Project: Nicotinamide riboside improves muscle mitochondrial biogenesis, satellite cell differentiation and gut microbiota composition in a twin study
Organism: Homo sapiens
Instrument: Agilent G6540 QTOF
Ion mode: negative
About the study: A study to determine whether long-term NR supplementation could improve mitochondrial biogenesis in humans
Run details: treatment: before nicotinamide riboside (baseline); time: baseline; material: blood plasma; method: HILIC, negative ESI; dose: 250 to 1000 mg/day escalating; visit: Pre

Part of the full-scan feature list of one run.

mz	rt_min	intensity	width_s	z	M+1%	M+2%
305.001	11.80	1.6e3	5	-	-	-
1083.007	11.80	1.2e3	61	-	-	-
206.990	11.82	1.3e3	23	-	-	-
1121.009	11.82	1.1e3	19	-	-	-
286.989	11.84	1.8e3	4	-	-	-
274.977	11.84	1.8e3	4	-	-	-
979.005	11.84	1.3e3	37	-	-	-
828.996	11.85	1.4e3	7	-	-	-
987.012	11.85	1.1e3	6	-	-	-
178.995	11.86	1.2e3	8	-	-	-
799.005	11.87	1.6e3	12	-	-	-
773.003	11.87	1.5e3	5	-	-	-
1141.009	11.87	1.1e3	34	-	-	-
1013.005	11.88	1.5e3	35	-	-	-
1137.011	11.88	1.2e3	50	-	-	-
1059.007	11.88	1.2e3	28	-	-	-
1079.008	11.89	1.4e3	73	-	-	-
252.987	11.89	1.3e3	5	-	-	-
212.992	11.89	1.1e3	5	-	-	-
246.994	11.90	1.6e3	6	-	-	-
994.998	11.91	1.4e3	20	-	-	-
929.004	11.92	1.7e3	90	-	-	-
248.997	11.93	1.3e3	9	-	-	-
1187.008	11.96	1.1e3	29	-	-	-
944.990	11.97	1.2e3	4	-	-	-
672.992	11.98	1.6e3	6	-	-	-
212.980	11.99	1.5e3	10	-	-	-
1010.998	11.99	1.1e3	17	-	-	-
282.995	12.00	1.7e3	21	-	-	-
210.999	12.00	1.2e3	12	-	-	-
260.995	12.01	1.5e3	22	-	-	-
1087.009	12.01	1.2e3	14	-	-	-
222.997	12.01	1.1e3	6	-	-	-
212.995	12.03	1.4e3	12	-	-	-
252.987	12.05	1.5e3	9	-	-	-
980.996	12.05	1.2e3	4	-	-	-
1119.008	12.05	1.1e3	74	-	-	-
1063.007	12.06	1.3e3	43	-	-	-
1191.008	12.06	1.1e3	7	-	-	-
1111.016	12.07	1.2e3	12	-	-	-
